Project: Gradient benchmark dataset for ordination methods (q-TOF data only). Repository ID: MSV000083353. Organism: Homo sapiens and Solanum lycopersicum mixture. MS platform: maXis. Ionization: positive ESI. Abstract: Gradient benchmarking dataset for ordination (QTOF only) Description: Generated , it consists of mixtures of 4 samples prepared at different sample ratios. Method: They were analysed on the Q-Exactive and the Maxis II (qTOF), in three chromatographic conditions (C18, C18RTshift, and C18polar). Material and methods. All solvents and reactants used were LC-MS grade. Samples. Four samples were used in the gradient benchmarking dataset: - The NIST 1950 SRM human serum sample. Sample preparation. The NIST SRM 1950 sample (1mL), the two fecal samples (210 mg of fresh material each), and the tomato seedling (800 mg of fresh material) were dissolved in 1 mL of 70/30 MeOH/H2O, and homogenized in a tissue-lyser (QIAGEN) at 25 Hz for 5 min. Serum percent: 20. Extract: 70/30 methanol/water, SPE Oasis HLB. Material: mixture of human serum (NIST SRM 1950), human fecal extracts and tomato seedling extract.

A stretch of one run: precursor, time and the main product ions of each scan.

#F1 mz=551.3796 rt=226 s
428.282,5
427.279,29
426.275,100
302.195,12
301.191,56
300.183,7

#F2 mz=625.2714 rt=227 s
623.032,33
622.029,100
558.019,5
541.007,4
540.006,16
477.989,7
475.994,4
455.986,3
393.972,4

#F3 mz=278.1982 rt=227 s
234.135,12
233.132,54
231.117,5
219.113,13
218.109,69
217.101,14
216.094,5
207.118,4
206.104,11
205.101,56
204.093,36
203.085,36
202.077,4
193.100,14
192.090,28
191.085,100
190.077,7
180.089,5
179.085,32
178.077,30
156.088,3
155.085,31
153.069,4
141.068,7
129.069,20
128.061,5
118.072,5
117.069,48
115.053,11
105.069,35
103.054,3
91.053,23

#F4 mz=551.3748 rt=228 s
428.282,4
427.278,26
426.275,100
302.194,11
301.191,58
300.183,5

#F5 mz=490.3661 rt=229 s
473.346,4
472.342,15
432.338,4
431.334,28
430.331,100
413.323,10
412.321,33
401.305,3
384.298,9
383.294,30
274.225,10
273.221,52
256.214,4
255.211,19
178.122,5
165.091,5
161.132,18
161.096,5
147.117,4
121.064,5

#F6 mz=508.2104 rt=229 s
410.307,10
344.149,6
342.185,7
307.166,5
303.122,7
286.108,11
285.114,65
273.211,7
261.188,6
249.157,6
201.156,7
199.147,9
177.052,6
166.058,22
165.055,100
161.137,15
161.089,6
159.122,6
153.055,11
151.034,7
134.072,6
133.064,44
123.073,7
117.066,6
113.967,5
107.054,6

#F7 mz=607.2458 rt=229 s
590.304,7
589.303,15
571.299,3
480.137,4
466.225,10
465.226,32
464.216,36
421.244,10
407.213,3
406.215,8
392.195,9
349.208,4
348.205,10
346.190,5
316.054,16
315.050,100
302.162,5
301.153,13
300.144,4
299.137,16
293.188,6
180.105,11
168.102,11

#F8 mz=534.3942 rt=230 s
517.370,5
516.372,16
476.368,5
475.360,32
474.358,100
457.348,14
456.346,25
445.334,4
438.335,3
428.328,5
427.321,28
318.253,7
317.246,24
300.237,9
299.237,39
281.228,13
255.210,9
196.132,3
182.119,3
179.108,6
178.121,12
165.089,4
161.134,6
161.096,5
147.114,3
138.092,3
121.064,4

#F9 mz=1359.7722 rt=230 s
954.634,7
953.614,11
500.309,8
499.304,14
483.309,16
482.304,8
481.297,25
473.323,9
471.306,9
465.301,13
456.321,20
455.315,58
454.299,7
453.299,30
451.287,12
439.316,11
438.311,33
437.304,100
436.289,7
435.290,20
419.295,23
409.312,16
407.296,7
391.301,31
249.151,8
247.171,9
235.133,38
217.122,8
203.181,21
201.163,24
191.178,14
189.163,11
187.148,19
185.133,7
175.149,9
173.132,11

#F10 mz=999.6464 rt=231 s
499.305,10
481.294,45
471.314,14
456.321,19
455.317,55
454.305,13
453.302,38
451.283,11
439.317,15
438.306,25
437.304,100
435.292,35
419.292,26
417.280,12
409.310,20
405.282,13
392.303,13
391.296,44
247.168,14
245.189,12
245.161,10
235.132,47
217.158,11
203.180,24
203.142,11
203.109,12
201.162,62
199.147,18
191.183,16
191.141,18
189.163,24
187.149,44
185.130,24
175.150,10
173.133,27
145.101,13

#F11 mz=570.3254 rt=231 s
570.323,8
552.313,6
512.294,4
511.292,7
510.287,19
492.353,3
492.281,4
491.352,21
490.353,57
472.345,14
445.268,3
432.318,4
431.332,31
430.331,100
415.295,5
414.321,3
413.323,12
412.323,34
394.313,4
384.300,8
383.295,33
274.221,8
273.221,51
256.213,5
255.212,15
245.052,3
196.131,5
182.115,4
165.090,7
161.133,21
161.097,7
147.080,6
145.098,4

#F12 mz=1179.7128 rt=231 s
482.300,24
481.301,57
473.327,37
471.312,26
457.325,22
456.317,29
455.317,100
454.302,28
453.298,70
451.277,17
439.317,14
438.307,40
437.306,95
436.290,14
435.289,52
423.279,18
420.300,20
419.293,29
417.282,18
409.308,36
405.285,14
391.301,51
274.093,28
259.167,18
247.167,22
235.135,34
221.118,14
219.173,16
203.179,13
201.164,52
199.148,14
187.147,49
173.132,33
155.070,25
145.103,17
126.051,16

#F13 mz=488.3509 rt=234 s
486.252,8
472.340,25
441.304,21
431.338,7
430.331,82
413.314,13
412.320,25
411.289,7
410.303,35
394.307,8
383.293,34
381.279,7
274.224,8
273.222,77
272.206,18
271.206,100
255.213,20
201.165,7
199.144,6
183.114,7
178.126,6
173.132,13
165.090,7
163.110,7
162.131,7
161.131,44
161.098,16
159.117,11
149.094,17
147.077,12
140.109,6
136.084,8
135.078,48
123.078,6
121.100,9
107.086,15

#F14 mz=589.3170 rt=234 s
587.284,5
587.216,6
586.047,7
558.026,7
475.989,6
466.233,10
466.149,10
465.222,30
465.148,4
464.218,100
464.165,12
462.201,14
446.198,8
420.227,8
419.213,8
404.192,4
393.970,4
360.211,5
344.177,12
331.127,4
328.155,6
316.088,4
315.038,4
299.138,10
298.127,10
297.123,48
283.054,5
277.012,5
272.102,5
271.111,5
227.071,6
209.077,5
126.091,8
93.069,4

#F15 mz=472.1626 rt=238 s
352.025,6
337.207,10
310.085,6
309.965,5
309.088,28
298.889,5
291.077,9
282.096,13
281.091,44
265.083,7
264.088,17
263.083,100
235.085,11
208.061,8
207.093,8
206.085,6
205.159,7
197.081,6
192.109,5
188.068,8
133.103,10
123.044,6
117.032,6

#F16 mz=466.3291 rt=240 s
413.294,21
412.285,100
338.256,32
337.253,83
320.244,15
319.241,52
295.245,19
295.207,9
293.227,11
241.193,9
241.157,10
237.163,14
229.158,12
227.180,16
227.144,55
225.166,22
223.152,9
215.177,14
213.164,42
211.149,22
209.133,43
199.148,41
197.131,9
185.133,16
183.117,14
175.147,9
175.112,12
171.115,13
169.102,12
159.117,26
158.081,23
157.102,9
147.117,15
145.100,9
135.116,10
119.086,9

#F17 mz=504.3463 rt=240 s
487.321,4
486.321,13
486.258,3
445.314,12
444.312,55
430.217,3
427.306,7
426.295,10
415.289,7
383.295,4
358.289,3
357.282,4
345.283,5
330.213,3
274.228,14
274.196,5
273.221,100
255.209,20
243.172,3
210.113,7
198.114,5
197.108,4
196.097,9
193.087,6
192.103,12
179.071,7
161.134,29
159.121,6
157.097,3
151.079,3
147.113,6
145.097,6
135.117,3
131.085,4
109.103,4

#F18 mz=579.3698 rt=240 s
559.167,4
548.331,11
547.326,27
538.250,7
456.279,17
455.275,25
454.272,7
440.242,4
424.251,5
423.245,49
422.244,100
422.202,9
384.203,5
381.123,4
379.132,4
368.156,4
331.191,5
330.197,10
329.186,77
327.193,4
320.197,5
315.171,16
312.065,6
271.092,9
260.138,4
259.181,10
256.158,7
255.150,28
235.144,4
195.083,5
177.049,4
166.121,7
140.104,4
137.093,4
120.081,6

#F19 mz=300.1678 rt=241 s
216.074,5
215.069,27
198.064,3
197.059,26
187.076,16
173.060,4
170.069,10
169.064,100
169.031,5
149.058,3
142.073,6
141.069,64
138.092,5
131.051,6
123.043,3
112.075,6
103.053,9

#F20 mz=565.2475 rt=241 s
563.359,22
562.320,6
547.347,6
428.157,6
402.172,19
370.258,7
315.166,6
293.064,7
292.075,12
291.064,76
282.238,5
267.096,6
266.083,10
265.086,100
264.965,6
263.070,19
259.149,7
248.078,23
247.079,22
247.054,9
237.082,6
225.156,5
187.145,7
182.066,6
171.045,10
129.102,8
121.066,9
121.028,6
113.086,7

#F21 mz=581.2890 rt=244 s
579.403,29
579.350,25
568.247,21
553.285,36
550.237,27
547.320,34
544.168,23
539.264,100
538.261,21
533.141,20
523.273,25
522.262,25
481.260,21
475.246,22
455.318,20
436.218,21
424.257,23
422.248,44
413.114,18
401.198,18
388.173,19
365.189,18
337.269,22
335.132,20
299.134,28
295.103,26
285.130,50
275.113,18
273.122,19
255.208,28
229.089,19
211.082,19
161.130,20
133.071,19

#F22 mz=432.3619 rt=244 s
430.331,11
415.343,38
414.334,100
413.326,11
412.314,11
397.322,12
396.325,10
274.227,18
273.222,38
271.211,12
269.186,7
256.221,14
255.211,36
253.195,9
216.180,5
215.181,6
199.159,5
191.180,6
189.169,6
187.152,8
185.134,7
175.116,8
173.131,6
166.089,8
163.136,7
162.129,33
161.134,23
161.098,6
148.119,7
145.101,7
140.106,32
133.100,5
119.084,15
109.101,10
107.085,6
95.084,6

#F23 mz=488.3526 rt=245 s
471.331,6
470.325,16
430.327,5
429.317,38
428.315,100
411.305,13
410.306,36
382.282,13
381.278,32
273.213,6
272.210,20
271.205,85
269.189,4
253.197,8
217.161,3
215.178,4
213.167,4
187.146,4
179.104,4
178.122,6
165.089,6
162.136,3
161.133,35
161.098,6
149.131,4
149.095,3
147.112,3
147.080,4
140.107,4
135.078,4
121.099,7
121.064,5
119.085,3
109.100,4
105.070,3
100.076,5

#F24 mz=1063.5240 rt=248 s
608.345,4
607.349,11
447.302,7
446.298,19
445.294,100
428.286,3
427.283,10
331.227,12
325.109,7
295.205,3
295.102,9
163.059,7
155.069,3
145.050,10

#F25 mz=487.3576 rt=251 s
471.331,11
470.326,16
430.326,5
429.316,31
428.315,100
412.323,4
411.306,11
410.305,45
399.297,5
392.303,3
382.284,7
381.277,32
273.221,11
272.214,11
271.206,75
255.210,9
253.196,6
213.165,6
184.132,3
178.123,5
175.147,4
165.093,4
161.130,19
161.098,3
128.073,4
121.101,5
121.065,9
120.080,3

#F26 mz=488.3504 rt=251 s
471.330,5
470.328,13
430.322,4
429.318,29
428.315,100
411.309,13
410.305,37
399.289,4
392.296,3
382.280,10
381.278,33
272.209,15
271.206,77
253.197,4
179.107,3
178.123,5
165.091,5
161.132,21
161.096,6
121.063,7

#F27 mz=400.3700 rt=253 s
398.339,100
398.264,4
381.315,3
373.957,4
371.964,5
359.247,4
357.237,5
339.225,13
331.950,5
311.954,3
285.951,3
271.114,4
267.208,3
247.933,6
229.922,3
185.946,6
177.976,3
151.975,5
150.124,4
149.944,4
133.971,6
117.958,5
115.959,9
98.960,5
98.094,4

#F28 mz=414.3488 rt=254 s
398.329,6
397.327,22
396.326,100
273.222,4
272.210,21
271.205,76
254.201,16
253.195,98
225.163,4
213.164,6
211.150,5
197.131,7
185.130,12
183.118,6
175.111,24
173.135,9
171.116,14
161.132,14
161.103,4
159.118,21
157.101,41
148.121,4
147.118,28
145.102,15
143.085,13
133.097,15
131.084,5
130.077,4
126.127,26
124.112,14
123.114,5
121.099,18
117.068,4
114.089,16
109.101,8
107.081,8

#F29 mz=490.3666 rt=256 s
488.344,4
473.341,5
472.344,19
432.336,4
431.336,22
430.331,100
429.325,4
428.314,10
413.322,8
412.320,31
401.305,3
384.301,5
383.294,35
381.266,3
274.226,8
273.221,62
271.205,14
256.212,9
255.210,38
196.131,3
179.106,5
178.121,8
173.132,4
165.091,9
161.132,11
161.094,9
159.116,5
156.101,5
151.112,3
147.117,9
147.078,4
145.100,3
121.063,9

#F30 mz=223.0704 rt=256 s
216.998,9
214.987,21
213.014,14
210.013,25
209.010,100
208.032,25
207.029,99
198.991,11
198.965,9
192.998,9
192.000,18
191.000,93
182.997,10
171.013,15
170.041,13
169.039,36
164.987,11
107.050,14
